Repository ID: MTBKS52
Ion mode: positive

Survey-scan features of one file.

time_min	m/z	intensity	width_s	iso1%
13.26	145.959	2.6e1	12	-
13.27	154.977	4.6e1	7	-
13.28	182.972	6.9e1	7	-
13.28	341.275	2.3e1	5	-
13.28	473.189	1.0e1	5	-
13.29	110.017	3.5e1	5	-
13.29	142.993	2.7e1	3	-
13.30	151.988	1.1e1	4	-
13.31	178.996	1.9e1	6	-
13.31	138.985	1.6e1	4	-
13.31	112.961	8.8e0	4	-
13.31	666.678	4.1e0	5	-
13.32	113.972	3.7e1	3	-
13.32	186.986	3.4e1	4	-
13.32	101.072	2.2e1	5	-
13.32	196.010	1.2e1	5	-
13.32	114.078	1.0e1	3	-
13.32	375.274	9.1e0	5	-
13.33	223.998	5.0e1	9	-
13.33	180.971	5.1e0	6	-
13.34	101.975	6.9e0	6	-
13.34	100.961	1.2e1	4	-
13.34	124.968	1.0e1	5	-
13.34	506.459	7.1e0	5	-
13.35	553.564	7.1e0	3	-
13.35	621.619	3.0e0	5	-
13.36	156.996	2.5e1	5	-
13.36	588.558	4.1e0	4	-
13.37	112.522	4.0e1	7	-
13.39	139.993	1.0e2	27	-
13.39	100.011	1.8e1	9	-
13.40	389.833	6.1e0	5	-
13.40	111.686	6.1e0	4	-
13.41	101.507	1.1e1	3	-
13.41	491.277	9.6e0	5	-
13.42	114.079	1.5e1	3	-
13.43	113.017	3.8e1	8	-
13.43	111.976	8.9e0	3	-
13.44	606.618	1.1e1	5	-
13.44	102.101	5.1e0	6	-
13.44	128.945	5.1e0	4	-
13.45	143.965	7.2e1	5	-
13.45	178.993	1.5e1	3	-
13.45	100.963	1.1e1	3	-
13.45	188.989	1.0e1	6	-
13.46	452.407	7.1e0	5	-
13.47	338.272	2.3e1	7	-
13.47	114.012	7.1e0	7	-
13.49	112.967	5.1e0	6	-
13.50	100.011	1.9e1	3	-
13.50	263.240	1.2e1	5	-
13.50	418.245	8.1e0	4	-
13.51	110.521	6.1e0	3	-
13.52	110.020	3.5e1	10	-
13.53	184.993	8.8e1	8	-
13.53	578.589	1.1e1	4	-
13.53	524.531	1.0e1	6	-
13.53	596.634	8.8e0	4	-
13.54	113.019	3.7e1	5	-
13.54	113.964	3.2e1	8	-
13.54	128.958	1.5e1	8	-
13.55	145.962	3.4e1	5	-
13.55	476.419	6.6e0	5	-
13.55	593.602	5.1e0	4	-
13.56	101.080	1.7e1	5	-
13.56	108.963	1.1e1	9	-
13.56	101.973	6.1e0	7	-
13.56	154.968	3.0e1	5	-
13.56	140.963	2.3e1	5	-
13.57	154.976	3.7e1	9	-
13.57	108.019	1.1e1	5	-
13.57	100.961	8.1e0	6	-
13.57	114.026	6.1e0	4	-
13.57	340.338	5.1e0	5	-
13.58	399.310	1.5e1	6	-
13.58	124.958	5.1e0	3	-
13.58	112.944	5.1e0	3	-
13.60	182.974	7.3e1	9	-
13.60	165.991	2.7e1	7	-
13.60	172.998	6.1e0	5	-
13.61	101.007	1.1e1	3	-
13.61	185.989	8.4e0	5	-
13.61	215.898	6.1e0	5	-
13.61	158.968	3.4e1	5	-
13.61	443.324	2.9e1	3	-
13.61	101.072	2.3e1	10	-
13.61	137.972	2.3e1	7	-
13.61	125.969	1.8e1	7	-
13.61	102.034	7.5e0	4	-
13.62	113.019	3.7e1	5	-
13.62	101.505	1.7e1	7	-
13.62	590.614	1.0e1	4	-
13.63	493.190	6.1e0	4	-
13.64	223.996	4.5e1	4	-
13.64	115.969	3.6e1	5	-
13.64	108.026	7.1e0	4	-
13.66	245.888	2.4e1	5	-
13.66	562.567	1.0e1	4	-
13.66	548.520	9.1e0	4	-
13.66	101.966	8.1e0	7	-
